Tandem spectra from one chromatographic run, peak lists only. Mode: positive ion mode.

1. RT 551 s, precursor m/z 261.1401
#1 (102.9827 243)
#2 (112.9904 257)
#3 (130.9989 535)
#4 (151.1421 198)
#5 (157.1888 248)
#6 (199.1348 312)
#7 (208.1376 1000)
#8 (217.1250 173)
#9 (217.1484 659)
#10 (226.1491 307)
#11 (242.9623 203)
#12 (243.0895 233)
#13 (245.0164 243)
#14 (259.0926 238)

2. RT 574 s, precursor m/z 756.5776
#1 (125.0016 39)
#2 (144.9023 33)
#3 (146.9822 139)
#4 (158.0629 31)
#5 (184.0728 1000)
#6 (185.0756 36)
#7 (226.9576 34)
#8 (350.1946 44)
#9 (399.2393 31)
#10 (441.2372 45)
#11 (478.1042 39)
#12 (488.9137 35)
#13 (512.8351 35)
#14 (551.5093 152)
#15 (593.5058 41)
#16 (631.2823 33)
#17 (685.1085 34)
#18 (686.2442 31)
#19 (696.8436 38)
#20 (732.3346 32)
#21 (739.6100 46)
#22 (754.5283 35)

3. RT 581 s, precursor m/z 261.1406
#1 (197.0135 553)
#2 (209.1522 566)
#3 (216.8872 803)
#4 (217.1422 658)
#5 (218.1489 1000)
#6 (221.9263 487)
#7 (230.0337 553)
#8 (245.8856 566)
#9 (259.0828 566)
#10 (259.1632 671)

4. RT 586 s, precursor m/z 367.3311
#1 (109.1035 283)
#2 (115.9360 257)
#3 (126.1243 276)
#4 (154.1208 283)
#5 (162.0192 237)
#6 (174.9940 270)
#7 (243.2009 276)
#8 (267.2575 289)
#9 (278.2773 276)
#10 (281.9366 289)
#11 (300.9813 309)
#12 (301.0710 283)
#13 (301.2160 237)
#14 (319.8758 316)
#15 (323.2972 329)
#16 (338.3274 355)
#17 (353.3250 283)
#18 (365.1002 750)
#19 (365.1497 289)
#20 (365.2996 1000)

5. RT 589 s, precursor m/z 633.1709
#1 (156.9792 315)
#2 (225.0672 586)
#3 (226.9518 1000)
#4 (227.0354 308)
#5 (268.2993 697)
#6 (281.0521 321)
#7 (285.0048 339)
#8 (291.2333 364)
#9 (299.0723 358)
#10 (317.3475 308)
#11 (356.0821 333)
#12 (357.0636 389)
#13 (362.9325 321)
#14 (430.9096 525)
#15 (498.8970 432)
#16 (509.2282 401)
#17 (532.7398 352)
#18 (534.7898 364)
#19 (569.3030 370)
#20 (588.9973 315)
#21 (590.4902 352)
#22 (631.4423 333)

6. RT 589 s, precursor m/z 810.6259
#1 (106.9634 40)
#2 (124.9963 43)
#3 (146.9817 77)
#4 (159.8085 40)
#5 (166.0604 48)
#6 (184.0731 1000)
#7 (215.0134 40)
#8 (232.9610 46)
#9 (265.9618 39)
#10 (337.0187 38)
#11 (393.8554 39)
#12 (467.2487 40)
#13 (482.2763 40)
#14 (503.8819 40)
#15 (574.6444 44)
#16 (622.4758 38)
#17 (625.5235 75)
#18 (626.5951 65)
#19 (683.7293 44)
#20 (795.6976 45)
#21 (807.5364 40)
#22 (808.5763 79)

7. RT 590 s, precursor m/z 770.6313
#1 (174.0217 174)
#2 (184.0726 1000)
#3 (195.0016 940)
#4 (220.9377 177)
#5 (226.9498 171)
#6 (248.1716 193)
#7 (286.1378 174)
#8 (326.3234 206)
#9 (339.2910 177)
#10 (341.2981 177)
#11 (385.2132 177)
#12 (414.2853 209)
#13 (566.8842 190)
#14 (577.5204 260)
#15 (578.5250 190)
#16 (587.4774 187)
#17 (599.4988 199)
#18 (603.5303 288)
#19 (625.5151 190)
#20 (713.3733 187)
#21 (724.4953 190)
#22 (767.5539 203)

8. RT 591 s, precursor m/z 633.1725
#1 (223.0657 324)
#2 (225.0622 313)
#3 (243.0708 176)
#4 (268.0095 187)
#5 (298.0803 251)
#6 (299.0851 180)
#7 (301.0535 196)
#8 (329.2383 171)
#9 (356.0638 220)
#10 (357.0664 276)
#11 (358.0669 198)
#12 (359.0646 196)
#13 (361.0292 164)
#14 (371.0991 298)
#15 (372.1020 851)
#16 (373.1020 1000)
#17 (374.1005 322)
#18 (430.9181 167)
#19 (445.1201 193)
#20 (447.1179 264)
#21 (448.1112 164)
#22 (449.1164 167)

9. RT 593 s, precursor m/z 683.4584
#1 (157.9929 774)
#2 (243.1172 629)
#3 (254.9461 790)
#4 (329.2374 709)
#5 (377.3044 709)
#6 (378.8977 709)
#7 (381.2913 822)
#8 (393.1135 613)
#9 (415.3429 806)
#10 (469.9266 726)
#11 (545.1591 629)
#12 (548.3317 806)
#13 (598.2701 726)
#14 (613.3671 758)
#15 (617.3491 693)
#16 (617.4999 822)
#17 (635.8645 742)
#18 (649.3803 1000)
#19 (663.4636 742)
#20 (681.3601 596)
#21 (681.4112 709)
#22 (681.5151 596)

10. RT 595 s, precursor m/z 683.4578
#1 (110.0303 603)
#2 (135.0070 680)
#3 (158.9797 526)
#4 (192.9689 513)
#5 (199.1669 551)
#6 (226.9665 577)
#7 (242.9218 564)
#8 (298.8109 551)
#9 (323.1292 667)
#10 (362.9217 615)
#11 (485.5499 513)
#12 (516.2106 513)
#13 (558.3605 513)
#14 (614.3621 603)
#15 (617.5047 539)
#16 (635.4080 539)
#17 (664.3401 551)
#18 (678.4335 590)
#19 (679.4081 846)
#20 (679.4443 693)
#21 (681.3724 1000)
#22 (681.4249 846)

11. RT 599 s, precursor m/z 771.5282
#1 (146.9843 216)
#2 (176.0298 150)
#3 (184.0742 1000)
#4 (195.0021 636)
#5 (216.9210 145)
#6 (226.9514 188)
#7 (337.2779 133)
#8 (339.2925 142)
#9 (362.9185 240)
#10 (395.3135 131)
#11 (418.8084 145)
#12 (420.8874 152)
#13 (430.9141 197)
#14 (498.9166 131)
#15 (563.1042 128)
#16 (574.4868 166)
#17 (711.5569 140)
#18 (721.4085 154)
#19 (768.5313 138)
#20 (768.5806 218)
#21 (769.4653 157)
#22 (769.5777 188)

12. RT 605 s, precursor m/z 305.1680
#1 (129.9852 430)
#2 (158.9747 452)
#3 (212.2335 398)
#4 (221.8968 495)
#5 (223.1194 602)
#6 (223.9612 516)
#7 (248.1715 505)
#8 (258.9322 645)
#9 (284.8872 505)
#10 (303.1099 1000)
#11 (303.1359 871)
#12 (303.2220 430)
#13 (303.3155 419)

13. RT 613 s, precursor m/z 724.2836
#1 (105.0685 31)
#2 (359.0422 51)
#3 (361.2730 109)
#4 (364.2631 33)
#5 (417.1184 49)
#6 (449.1115 43)
#7 (571.1005 32)
#8 (583.4994 63)
#9 (627.1722 95)
#10 (629.1708 36)
#11 (653.1621 33)
#12 (667.2004 176)
#13 (668.2059 43)
#14 (669.2018 51)
#15 (670.2000 35)
#16 (683.2307 1000)
#17 (684.2343 446)
#18 (685.2288 417)
#19 (686.2344 149)
#20 (687.2205 63)
#21 (721.5233 33)
#22 (722.5076 33)

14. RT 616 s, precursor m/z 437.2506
#1 (122.0973 883)
#2 (137.1281 683)
#3 (184.0727 933)
#4 (208.0317 816)
#5 (209.1178 850)
#6 (210.8793 783)
#7 (228.9730 683)
#8 (246.9883 800)
#9 (252.8760 766)
#10 (367.2108 850)
#11 (372.1936 650)
#12 (383.0102 666)
#13 (393.3265 650)
#14 (406.3264 833)
#15 (409.0298 633)
#16 (417.3075 816)
#17 (419.3054 633)
#18 (426.2882 1000)
#19 (434.2361 816)
#20 (434.2693 633)
#21 (435.3434 683)
#22 (435.7050 666)

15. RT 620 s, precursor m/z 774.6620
#1 (158.9621 159)
#2 (169.7908 116)
#3 (184.0735 1000)
#4 (185.0769 89)
#5 (195.0012 174)
#6 (226.9495 243)
#7 (279.2705 100)
#8 (337.2719 177)
#9 (339.2979 92)
#10 (353.9088 132)
#11 (430.9102 228)
#12 (437.2179 91)
#13 (467.3769 92)
#14 (505.8532 123)
#15 (638.4355 121)
#16 (645.5519 91)
#17 (703.9146 103)
#18 (770.6181 187)
#19 (771.4888 442)
#20 (771.5847 143)
#21 (772.0146 105)
#22 (772.4971 342)

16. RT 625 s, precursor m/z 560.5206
#1 (133.0882 330)
#2 (156.9891 288)
#3 (223.2055 272)
#4 (226.9483 272)
#5 (227.0712 267)
#6 (241.0493 314)
#7 (283.2809 241)
#8 (354.3128 241)
#9 (375.2548 267)
#10 (377.1340 241)
#11 (393.8117 283)
#12 (424.2899 351)
#13 (463.7021 267)
#14 (471.5319 236)
#15 (516.3187 262)
#16 (529.3240 251)
#17 (557.3157 293)
#18 (557.4283 1000)
#19 (558.0793 293)
#20 (558.3253 298)
#21 (558.4433 743)
#22 (558.5012 262)

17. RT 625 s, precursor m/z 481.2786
#1 (126.0260 629)
#2 (135.0023 742)
#3 (144.0796 1000)
#4 (147.0776 645)
#5 (151.0758 597)
#6 (155.9961 597)
#7 (186.0916 1000)
#8 (240.1451 742)
#9 (304.1232 580)
#10 (326.7438 935)
#11 (328.2704 903)
#12 (362.9290 580)
#13 (411.7297 629)
#14 (415.2290 613)
#15 (428.9579 694)
#16 (441.2933 661)
#17 (446.2954 661)
#18 (474.8079 935)
#19 (478.3170 629)
#20 (478.4258 629)
#21 (479.2761 613)
#22 (479.3263 677)

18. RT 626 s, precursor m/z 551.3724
#1 (140.9564 639)
#2 (156.0756 546)
#3 (186.0894 526)
#4 (193.0116 989)
#5 (194.0157 876)
#6 (195.0165 1000)
#7 (213.0167 526)
#8 (226.9453 526)
#9 (246.9225 484)
#10 (247.1226 567)
#11 (265.9595 505)
#12 (289.1270 659)
#13 (298.3431 484)
#14 (305.1375 938)
#15 (306.1432 835)
#16 (307.1422 794)
#17 (323.1504 515)
#18 (336.7994 526)
#19 (403.2321 567)
#20 (481.2553 1000)
#21 (482.2672 659)
#22 (548.4338 577)

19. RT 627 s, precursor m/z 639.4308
#1 (140.0040 411)
#2 (163.1482 280)
#3 (170.1489 292)
#4 (184.0296 286)
#5 (226.9516 297)
#6 (229.8591 268)
#7 (254.0703 268)
#8 (264.2707 309)
#9 (283.2610 262)
#10 (316.8871 268)
#11 (367.0991 292)
#12 (375.1821 268)
#13 (413.0110 309)
#14 (442.8898 280)
#15 (448.2862 268)
#16 (555.3000 280)
#17 (569.3817 601)
#18 (570.3753 1000)
#19 (571.3112 327)
#20 (627.0461 280)
#21 (636.7230 434)
#22 (637.3546 458)

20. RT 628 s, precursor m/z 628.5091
#1 (133.0861 72)
#2 (220.9319 77)
#3 (226.9480 69)
#4 (294.9376 75)
#5 (323.9166 77)
#6 (332.2296 89)
#7 (351.2418 70)
#8 (395.6898 95)
#9 (422.9024 81)
#10 (427.2996 70)
#11 (429.3088 84)
#12 (457.3053 69)
#13 (499.2440 70)
#14 (554.8079 102)
#15 (560.5004 1000)
#16 (561.5046 256)
#17 (561.5673 77)
#18 (610.5320 81)
#19 (624.3732 75)
#20 (625.3848 109)
#21 (626.3541 92)
#22 (626.3932 73)

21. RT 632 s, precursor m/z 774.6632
#1 (146.9823 114)
#2 (156.8571 110)
#3 (158.9631 154)
#4 (182.8896 237)
#5 (183.8433 106)
#6 (184.0728 479)
#7 (185.0707 104)
#8 (194.9982 187)
#9 (196.0180 102)
#10 (205.2063 104)
#11 (226.9516 280)
#12 (254.0827 114)
#13 (265.9646 112)
#14 (339.2905 166)
#15 (492.7570 118)
#16 (577.4185 124)
#17 (577.5141 137)
#18 (732.8514 104)
#19 (771.4857 1000)
#20 (771.6086 141)
#21 (772.4880 666)
#22 (772.6097 110)

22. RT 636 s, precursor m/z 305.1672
#1 (109.1036 333)
#2 (150.8340 398)
#3 (199.0155 350)
#4 (229.8651 382)
#5 (231.0853 504)
#6 (236.0350 439)
#7 (252.2565 333)
#8 (275.0511 317)
#9 (303.1069 1000)
#10 (303.1389 667)
#11 (303.1703 293)

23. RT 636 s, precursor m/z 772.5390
#1 (111.1182 180)
#2 (146.9810 177)
#3 (158.9755 190)
#4 (184.0740 1000)
#5 (185.0647 187)
#6 (195.0052 524)
#7 (199.0884 184)
#8 (226.9546 497)
#9 (243.9463 180)
#10 (305.2974 180)
#11 (338.3387 218)
#12 (362.9236 292)
#13 (430.9206 292)
#14 (450.2976 190)
#15 (457.5074 180)
#16 (498.9072 412)
#17 (566.8914 221)
#18 (577.5262 231)
#19 (579.5386 180)
#20 (634.8713 275)
#21 (705.0978 180)
#22 (770.5884 218)

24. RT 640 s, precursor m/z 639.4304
#1 (139.9192 567)
#2 (154.0591 667)
#3 (157.0740 522)
#4 (219.1787 611)
#5 (225.1866 555)
#6 (283.2593 711)
#7 (287.1584 855)
#8 (287.1854 533)
#9 (294.9408 533)
#10 (339.2942 544)
#11 (378.8981 622)
#12 (421.9248 578)
#13 (430.9135 522)
#14 (436.8519 611)
#15 (567.8875 555)
#16 (569.3087 1000)
#17 (571.2633 578)
#18 (605.5383 744)
#19 (610.4185 533)
#20 (636.7828 544)
#21 (637.3623 756)
#22 (637.3954 522)

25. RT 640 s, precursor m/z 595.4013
#1 (129.9943 472)
#2 (171.0583 462)
#3 (173.0773 1000)
#4 (216.9196 538)
#5 (246.7664 594)
#6 (267.2836 594)
#7 (271.2435 472)
#8 (282.2741 481)
#9 (325.9893 538)
#10 (339.2937 519)
#11 (353.7067 500)
#12 (362.1526 566)
#13 (391.9113 481)
#14 (451.5267 490)
#15 (552.8598 519)
#16 (559.8235 604)
#17 (579.5239 528)
#18 (589.1711 481)
#19 (591.8929 538)
#20 (592.4711 585)
#21 (593.3553 519)
#22 (593.4377 830)

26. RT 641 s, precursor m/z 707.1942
#1 (113.1341 416)
#2 (149.0426 675)
#3 (223.0686 571)
#4 (226.9555 487)
#5 (227.0323 506)
#6 (275.0410 409)
#7 (327.1792 409)
#8 (348.1572 396)
#9 (349.9190 396)
#10 (356.0658 611)
#11 (359.0226 565)
#12 (372.0992 1000)
#13 (374.0958 416)
#14 (387.2423 396)
#15 (430.0927 448)
#16 (430.9175 812)
#17 (431.1015 662)
#18 (446.1177 779)
#19 (447.1136 611)
#20 (447.8730 403)
#21 (448.1299 429)
#22 (704.2047 519)

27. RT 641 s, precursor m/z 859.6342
#1 (129.9888 33)
#2 (226.9546 31)
#3 (242.9279 27)
#4 (247.2009 28)
#5 (265.9622 30)
#6 (281.9332 26)
#7 (315.1589 56)
#8 (316.1601 29)
#9 (320.8702 33)
#10 (326.0143 30)
#11 (344.0748 28)
#12 (437.4174 31)
#13 (441.2983 1000)
#14 (442.2990 325)
#15 (443.3010 101)
#16 (446.9010 30)
#17 (564.6774 31)
#18 (639.3706 31)
#19 (749.4951 30)
#20 (794.4908 29)
#21 (855.5681 35)
#22 (855.6900 27)

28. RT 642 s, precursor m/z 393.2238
#1 (149.0237 434)
#2 (177.8027 795)
#3 (184.0672 446)
#4 (226.9470 675)
#5 (263.8695 494)
#6 (264.2658 554)
#7 (264.8334 530)
#8 (265.9622 1000)
#9 (286.8651 687)
#10 (293.2655 723)
#11 (319.0366 494)
#12 (333.2599 566)
#13 (349.2718 494)
#14 (391.1900 639)
#15 (391.2537 482)

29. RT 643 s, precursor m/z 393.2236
#1 (133.0837 959)
#2 (150.8510 920)
#3 (159.9645 959)
#4 (162.9068 1000)
#5 (184.0699 720)
#6 (220.0927 940)
#7 (226.9484 800)
#8 (249.1441 700)
#9 (271.2074 959)
#10 (286.2017 740)
#11 (304.3038 760)
#12 (349.7628 1000)
#13 (367.0568 860)
#14 (376.3079 940)
#15 (381.8352 800)
#16 (391.1003 820)
#17 (391.1515 940)
#18 (391.2026 760)
#19 (391.2853 899)

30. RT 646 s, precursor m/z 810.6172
#1 (105.9002 68)
#2 (158.9620 74)
#3 (162.9575 58)
#4 (184.0723 1000)
#5 (185.0788 138)
#6 (200.9545 63)
#7 (247.2108 63)
#8 (267.9767 69)
#9 (314.2750 61)
#10 (322.0713 61)
#11 (362.9228 59)
#12 (380.0761 60)
#13 (448.3447 60)
#14 (505.8665 59)
#15 (626.5839 97)
#16 (627.5853 86)
#17 (740.6868 62)
#18 (747.4811 59)
#19 (776.4318 64)
#20 (806.5387 86)
#21 (808.5850 147)
#22 (808.9965 60)

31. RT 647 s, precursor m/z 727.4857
#1 (146.9814 1000)
#2 (164.9931 683)
#3 (208.9510 633)
#4 (226.9554 848)
#5 (227.1853 658)
#6 (296.1857 671)
#7 (309.1634 671)
#8 (326.7584 785)
#9 (365.2638 633)
#10 (420.0960 658)
#11 (441.3040 633)
#12 (442.2491 721)
#13 (479.2387 671)
#14 (541.4631 785)
#15 (579.2509 721)
#16 (635.0017 911)
#17 (641.3472 658)
#18 (643.4066 658)
#19 (723.4193 658)
#20 (725.3882 747)
#21 (725.4532 823)
#22 (725.8239 772)

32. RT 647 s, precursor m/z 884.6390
#1 (158.9601 766)
#2 (184.0699 490)
#3 (215.1330 469)
#4 (226.9518 1000)
#5 (273.8907 490)
#6 (287.1449 500)
#7 (294.9352 571)
#8 (332.9115 500)
#9 (336.9359 582)
#10 (378.9097 490)
#11 (387.9983 459)
#12 (393.3501 480)
#13 (441.3056 490)
#14 (444.9559 469)
#15 (470.2888 490)
#16 (617.5114 469)
#17 (792.5355 510)
#18 (810.8538 633)
#19 (814.5630 469)
#20 (815.5158 490)
#21 (841.7801 500)
#22 (882.6173 469)

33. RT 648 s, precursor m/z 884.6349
#1 (185.0836 409)
#2 (200.9538 409)
#3 (214.9697 417)
#4 (226.9514 724)
#5 (227.9476 630)
#6 (294.9389 1000)
#7 (347.0958 480)
#8 (378.8943 401)
#9 (379.9212 457)
#10 (406.9563 394)
#11 (441.2980 441)
#12 (469.2989 401)
#13 (693.4762 409)
#14 (743.6193 401)
#15 (770.8930 511)
#16 (782.5588 401)
#17 (815.5023 685)
#18 (817.5200 850)
#19 (880.8093 480)
#20 (881.5931 535)
#21 (881.7719 488)
#22 (882.7040 425)

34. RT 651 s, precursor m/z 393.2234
#1 (138.9796 630)
#2 (149.0218 470)
#3 (160.1133 580)
#4 (217.1163 510)
#5 (226.9503 1000)
#6 (261.2653 410)
#7 (271.0833 400)
#8 (338.9174 400)
#9 (339.1885 450)
#10 (340.0868 670)
#11 (346.7895 510)
#12 (347.3269 400)
#13 (351.1861 400)
#14 (377.1658 520)
#15 (390.1141 440)
#16 (390.8257 450)
#17 (391.1285 400)
#18 (391.1714 490)
#19 (391.1870 890)
#20 (391.2820 460)
#21 (391.3214 410)
#22 (391.3607 470)

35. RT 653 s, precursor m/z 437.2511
#1 (135.0002 621)
#2 (165.0122 712)
#3 (218.1140 833)
#4 (243.9402 560)
#5 (246.2575 788)
#6 (251.1392 833)
#7 (272.1094 560)
#8 (304.1909 576)
#9 (315.1331 636)
#10 (321.1299 576)
#11 (362.0735 697)
#12 (366.2610 530)
#13 (366.7181 576)
#14 (410.4719 1000)
#15 (412.8817 560)
#16 (428.8762 560)
#17 (434.0417 863)
#18 (435.2179 681)

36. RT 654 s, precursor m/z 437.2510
#1 (149.0193 730)
#2 (163.0340 667)
#3 (171.0090 778)
#4 (177.9702 714)
#5 (185.1541 698)
#6 (196.8938 889)
#7 (203.1173 1000)
#8 (216.0534 651)
#9 (227.1995 698)
#10 (320.8555 762)
#11 (343.1644 746)
#12 (344.0236 746)
#13 (351.1935 937)
#14 (367.1717 920)
#15 (371.1662 762)
#16 (395.2468 714)
#17 (402.2546 857)
#18 (410.3712 841)
#19 (435.1435 778)
#20 (435.1918 794)
#21 (435.2241 762)
#22 (435.3733 635)

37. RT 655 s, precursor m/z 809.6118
#1 (98.9865 102)
#2 (146.9793 267)
#3 (182.7849 144)
#4 (184.0735 1000)
#5 (200.9484 100)
#6 (226.9504 182)
#7 (249.2637 106)
#8 (381.1052 106)
#9 (556.8766 125)
#10 (622.4905 205)
#11 (623.4981 157)
#12 (626.5284 114)
#13 (670.8021 100)
#14 (725.6157 102)
#15 (743.6023 117)
#16 (750.5913 104)
#17 (756.5004 112)
#18 (804.5538 131)
#19 (805.5544 258)
#20 (806.5615 205)
#21 (807.5615 182)
#22 (807.6854 108)

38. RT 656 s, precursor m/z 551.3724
#1 (105.9106 666)
#2 (199.0941 527)
#3 (232.1300 602)
#4 (240.2411 548)
#5 (257.0313 527)
#6 (268.2950 688)
#7 (275.0513 624)
#8 (281.9369 570)
#9 (284.3002 591)
#10 (298.2234 624)
#11 (331.2587 548)
#12 (366.2916 527)
#13 (442.2873 807)
#14 (465.2250 774)
#15 (481.2638 849)
#16 (482.2200 570)
#17 (482.2593 785)
#18 (500.4363 559)
#19 (519.3347 591)
#20 (538.3065 570)
#21 (539.2809 516)
#22 (549.3396 1000)

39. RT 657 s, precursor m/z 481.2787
#1 (149.0166 257)
#2 (163.0007 361)
#3 (214.0109 377)
#4 (291.2316 236)
#5 (336.0659 251)
#6 (342.7733 257)
#7 (390.3727 230)
#8 (407.2009 257)
#9 (411.2133 314)
#10 (411.2980 225)
#11 (416.9294 225)
#12 (441.2973 1000)
#13 (441.3624 251)
#14 (442.3451 278)
#15 (461.3789 225)
#16 (463.2097 246)
#17 (463.4238 272)
#18 (478.2794 236)
#19 (478.3084 424)
#20 (479.2086 262)
#21 (479.2473 251)
#22 (479.4273 236)

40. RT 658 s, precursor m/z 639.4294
#1 (158.9674 509)
#2 (173.1539 545)
#3 (177.1269 429)
#4 (184.1103 465)
#5 (226.9466 795)
#6 (227.1984 482)
#7 (287.1521 509)
#8 (307.6759 554)
#9 (331.1821 554)
#10 (339.2880 750)
#11 (341.2962 545)
#12 (363.9302 563)
#13 (401.9406 625)
#14 (403.0244 554)
#15 (420.6995 429)
#16 (442.2949 429)
#17 (571.8480 429)
#18 (575.2689 465)
#19 (606.5363 446)
#20 (617.9123 625)
#21 (620.4568 581)
#22 (637.3397 1000)

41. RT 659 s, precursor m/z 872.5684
#1 (117.8460 102)
#2 (197.9193 102)
#3 (210.0999 99)
#4 (226.9516 142)
#5 (227.9024 90)
#6 (237.7342 94)
#7 (362.9378 92)
#8 (378.9095 104)
#9 (441.2944 1000)
#10 (442.3001 203)
#11 (455.3116 729)
#12 (455.3769 94)
#13 (456.3151 194)
#14 (457.3177 112)
#15 (463.0298 97)
#16 (515.8939 92)
#17 (621.4882 268)
#18 (623.4955 131)
#19 (628.5507 101)
#20 (683.8849 89)
#21 (745.4752 169)
#22 (804.5356 250)

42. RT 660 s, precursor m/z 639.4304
#1 (107.9658 403)
#2 (133.0816 403)
#3 (158.9627 524)
#4 (165.0111 484)
#5 (226.9586 533)
#6 (303.0699 750)
#7 (309.2068 557)
#8 (339.2887 460)
#9 (371.2274 435)
#10 (389.3441 403)
#11 (403.9722 419)
#12 (405.6734 403)
#13 (446.3760 460)
#14 (503.0030 411)
#15 (504.9279 403)
#16 (569.3156 1000)
#17 (570.3130 944)
#18 (578.1652 419)
#19 (592.2469 435)
#20 (636.2814 435)
#21 (636.3892 460)
#22 (637.2202 476)

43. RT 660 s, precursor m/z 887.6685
#1 (123.1152 91)
#2 (158.9673 184)
#3 (197.9756 102)
#4 (227.2095 125)
#5 (265.9974 95)
#6 (271.0767 101)
#7 (279.1977 97)
#8 (294.9328 132)
#9 (409.1066 114)
#10 (410.2986 102)
#11 (427.3573 115)
#12 (455.3145 1000)
#13 (456.3211 605)
#14 (457.2713 147)
#15 (457.3194 201)
#16 (463.2232 106)
#17 (472.3149 129)
#18 (816.5156 119)
#19 (819.5656 91)
#20 (822.5505 97)
#21 (884.4686 121)
#22 (885.7175 112)

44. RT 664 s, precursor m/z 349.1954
#1 (135.1182 257)
#2 (190.7865 379)
#3 (207.0261 257)
#4 (215.9043 286)
#5 (265.9585 307)
#6 (281.8969 264)
#7 (282.8965 250)
#8 (287.0576 379)
#9 (293.7193 336)
#10 (303.2779 393)
#11 (305.1586 336)
#12 (343.3856 279)
#13 (346.2154 307)
#14 (347.1318 579)
#15 (347.1648 1000)
#16 (347.2675 364)

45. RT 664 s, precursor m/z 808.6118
#1 (125.0699 64)
#2 (146.9804 190)
#3 (184.0724 1000)
#4 (202.9104 60)
#5 (216.9170 100)
#6 (226.9527 220)
#7 (233.1010 58)
#8 (261.1270 60)
#9 (362.9486 67)
#10 (404.9926 57)
#11 (537.9099 97)
#12 (621.4835 63)
#13 (622.4898 66)
#14 (626.5677 87)
#15 (670.6022 85)
#16 (671.6186 65)
#17 (740.6934 63)
#18 (743.6077 124)
#19 (745.4866 80)
#20 (772.9722 57)
#21 (804.5394 98)
#22 (805.5529 225)

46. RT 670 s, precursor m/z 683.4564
#1 (129.9852 565)
#2 (155.0658 741)
#3 (158.9621 1000)
#4 (169.0813 565)
#5 (177.1614 529)
#6 (185.1106 576)
#7 (189.1219 682)
#8 (199.1023 729)
#9 (200.0973 576)
#10 (227.1253 529)
#11 (265.9547 553)
#12 (344.9501 553)
#13 (371.1542 565)
#14 (409.8712 576)
#15 (431.9383 623)
#16 (465.2245 588)
#17 (487.3577 670)
#18 (613.3403 764)
#19 (665.4994 706)
#20 (679.4597 565)
#21 (680.5129 670)
#22 (681.4147 918)

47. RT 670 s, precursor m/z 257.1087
#1 (165.0672 807)
#2 (167.0828 842)
#3 (186.1298 667)
#4 (187.0565 929)
#5 (189.0863 719)
#6 (202.1570 824)
#7 (214.1129 702)
#8 (239.1536 667)
#9 (241.1267 1000)
#10 (255.1939 614)

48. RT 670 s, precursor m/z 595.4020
#1 (169.0011 541)
#2 (173.0778 1000)
#3 (226.9455 685)
#4 (255.2861 504)
#5 (324.3928 424)
#6 (361.3202 424)
#7 (362.9368 568)
#8 (392.9320 523)
#9 (417.2425 595)
#10 (418.9225 469)
#11 (445.8839 432)
#12 (456.3109 559)
#13 (459.1938 613)
#14 (471.2572 585)
#15 (511.2279 532)
#16 (515.2256 568)
#17 (520.4773 460)
#18 (525.2891 712)
#19 (550.5887 441)
#20 (576.5918 487)
#21 (593.3484 550)
#22 (593.4573 460)

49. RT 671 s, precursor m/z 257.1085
#1 (120.9854 694)
#2 (167.0979 887)
#3 (168.0920 984)
#4 (174.1110 709)
#5 (174.7863 823)
#6 (177.1245 806)
#7 (186.1407 823)
#8 (187.0511 661)
#9 (202.9272 823)
#10 (212.1960 613)
#11 (213.1360 645)
#12 (222.7632 581)
#13 (239.1603 1000)
#14 (240.8365 758)
#15 (255.0685 581)
#16 (255.1492 903)

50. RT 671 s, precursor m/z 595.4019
#1 (140.0864 243)
#2 (142.0594 357)
#3 (158.9672 312)
#4 (261.1332 287)
#5 (265.9644 505)
#6 (278.9283 297)
#7 (299.3099 233)
#8 (337.1248 277)
#9 (339.3054 233)
#10 (347.1597 238)
#11 (420.8678 238)
#12 (430.9055 228)
#13 (476.9567 386)
#14 (509.2798 252)
#15 (525.2829 1000)
#16 (542.3156 317)
#17 (549.9450 267)
#18 (578.3706 272)
#19 (585.9308 248)
#20 (592.3823 252)
#21 (592.9926 223)
#22 (593.3596 352)

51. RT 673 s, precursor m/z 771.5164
#1 (129.9853 215)
#2 (158.9646 296)
#3 (173.0887 215)
#4 (184.0748 672)
#5 (185.1134 211)
#6 (195.0002 289)
#7 (226.9496 1000)
#8 (228.2061 201)
#9 (253.3033 211)
#10 (281.9968 208)
#11 (292.9693 204)
#12 (362.9273 387)
#13 (430.9133 606)
#14 (493.2343 247)
#15 (498.9020 733)
#16 (566.9010 377)
#17 (567.8958 278)
#18 (577.5191 430)
#19 (634.8759 268)
#20 (768.5638 426)
#21 (769.4773 257)
#22 (769.6264 275)

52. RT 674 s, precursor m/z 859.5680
#1 (123.1173 407)
#2 (158.9672 417)
#3 (226.9479 1000)
#4 (256.9641 417)
#5 (295.1904 407)
#6 (297.0322 454)
#7 (322.9684 435)
#8 (345.0093 546)
#9 (383.8869 407)
#10 (401.9392 491)
#11 (430.9096 444)
#12 (441.2955 1000)
#13 (490.2565 417)
#14 (517.9615 417)
#15 (524.4702 537)
#16 (549.4924 444)
#17 (613.5292 444)
#18 (644.5331 463)
#19 (651.8569 435)
#20 (670.6110 444)
#21 (754.5454 556)
#22 (856.5778 500)

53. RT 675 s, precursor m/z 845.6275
#1 (201.1598 228)
#2 (220.1460 196)
#3 (226.9521 1000)
#4 (227.9537 228)
#5 (319.2252 196)
#6 (337.1393 240)
#7 (339.0562 216)
#8 (377.1808 228)
#9 (427.2748 304)
#10 (456.3156 204)
#11 (488.8875 204)
#12 (516.3193 224)
#13 (542.1719 216)
#14 (599.5020 256)
#15 (670.6131 280)
#16 (693.4816 196)
#17 (709.0653 200)
#18 (777.5193 224)
#19 (780.3511 216)
#20 (807.9927 292)
#21 (826.7197 208)
#22 (842.5635 248)

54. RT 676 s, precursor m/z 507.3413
#1 (99.8692 582)
#2 (133.0815 646)
#3 (163.1431 684)
#4 (221.9236 734)
#5 (225.1270 608)
#6 (227.0864 582)
#7 (243.1421 570)
#8 (247.2104 557)
#9 (263.8018 608)
#10 (297.1865 582)
#11 (304.9755 874)
#12 (332.1389 684)
#13 (381.1865 557)
#14 (411.2297 595)
#15 (437.2358 988)
#16 (441.3043 1000)
#17 (459.2152 696)
#18 (460.2305 684)
#19 (469.3282 684)
#20 (477.1913 633)
#21 (504.2888 696)
#22 (505.3132 734)

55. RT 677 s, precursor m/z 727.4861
#1 (95.0905 311)
#2 (129.9942 326)
#3 (146.9789 301)
#4 (184.0712 1000)
#5 (265.9503 301)
#6 (277.1831 286)
#7 (318.1772 291)
#8 (349.1987 337)
#9 (357.9848 367)
#10 (366.8510 270)
#11 (375.1278 281)
#12 (388.2334 260)
#13 (470.9188 270)
#14 (482.2761 306)
#15 (490.0830 281)
#16 (501.2939 270)
#17 (545.4515 500)
#18 (554.9057 276)
#19 (585.5306 281)
#20 (657.3639 306)
#21 (684.9885 276)
#22 (723.4886 393)

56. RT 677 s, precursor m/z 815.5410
#1 (113.9842 237)
#2 (147.0608 228)
#3 (174.9361 242)
#4 (184.0739 1000)
#5 (226.9518 425)
#6 (260.0378 219)
#7 (294.9509 215)
#8 (362.9246 320)
#9 (433.1878 233)
#10 (455.3184 242)
#11 (463.2183 370)
#12 (474.9412 269)
#13 (498.8969 233)
#14 (547.8657 242)
#15 (730.8975 242)
#16 (743.6104 233)
#17 (744.6093 438)
#18 (750.0452 265)
#19 (770.2078 297)
#20 (812.5047 242)
#21 (813.0475 247)
#22 (813.6844 269)

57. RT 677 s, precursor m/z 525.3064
#1 (144.0772 663)
#2 (184.8941 563)
#3 (246.1853 538)
#4 (255.9277 788)
#5 (265.9613 1000)
#6 (305.1442 525)
#7 (327.2224 525)
#8 (354.2718 725)
#9 (391.9033 713)
#10 (410.1570 525)
#11 (422.7220 575)
#12 (443.3835 575)
#13 (444.7125 500)
#14 (455.3096 788)
#15 (456.3125 700)
#16 (469.3185 538)
#17 (479.2270 563)
#18 (483.2422 600)
#19 (490.3001 563)
#20 (505.2894 575)
#21 (522.6056 837)
#22 (523.2467 563)

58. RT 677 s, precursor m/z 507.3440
#1 (142.0593 449)
#2 (169.0812 398)
#3 (178.1106 492)
#4 (226.9604 424)
#5 (230.1174 441)
#6 (240.1853 390)
#7 (265.1703 424)
#8 (265.9678 848)
#9 (304.9738 458)
#10 (333.9431 474)
#11 (381.1881 424)
#12 (437.2364 1000)
#13 (438.2331 941)
#14 (441.7847 602)
#15 (442.4875 424)
#16 (458.2860 424)
#17 (469.3303 619)
#18 (496.5135 517)
#19 (496.8055 466)
#20 (505.2134 398)
#21 (505.3218 780)
#22 (505.7904 483)

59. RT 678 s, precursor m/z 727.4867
#1 (146.9789 775)
#2 (158.9646 459)
#3 (166.0630 468)
#4 (170.0917 441)
#5 (184.0738 1000)
#6 (216.9271 576)
#7 (226.9484 730)
#8 (340.7066 684)
#9 (352.8909 549)
#10 (382.9519 504)
#11 (399.2036 568)
#12 (410.2338 531)
#13 (456.8351 720)
#14 (469.9288 504)
#15 (490.8688 486)
#16 (506.8919 495)
#17 (551.3687 477)
#18 (657.3964 450)
#19 (663.8121 477)
#20 (685.4268 441)
#21 (686.4371 450)
#22 (724.4213 504)

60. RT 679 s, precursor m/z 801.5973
#1 (117.1366 505)
#2 (129.9898 578)
#3 (146.9866 560)
#4 (226.9486 1000)
#5 (375.9723 486)
#6 (393.2082 486)
#7 (470.9320 505)
#8 (489.2305 496)
#9 (498.9074 514)
#10 (561.3026 560)
#11 (566.8839 477)
#12 (572.3956 523)
#13 (597.0493 523)
#14 (601.4226 477)
#15 (621.4749 716)
#16 (622.5255 486)
#17 (663.8890 486)
#18 (745.4758 496)
#19 (797.5364 569)
#20 (798.5154 854)
#21 (798.6070 496)
#22 (799.4787 826)

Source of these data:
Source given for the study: Homo sapiens
Acquired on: maXis
Preparation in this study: Samples extracted with ethyl acetate or methanol; analysed by LC-MS/MS on a maXis qTOF instrument.
Sample: extract: methanol; clinical group: cystic fibrosis
Project: Lung cysticFibrosis tandemMS
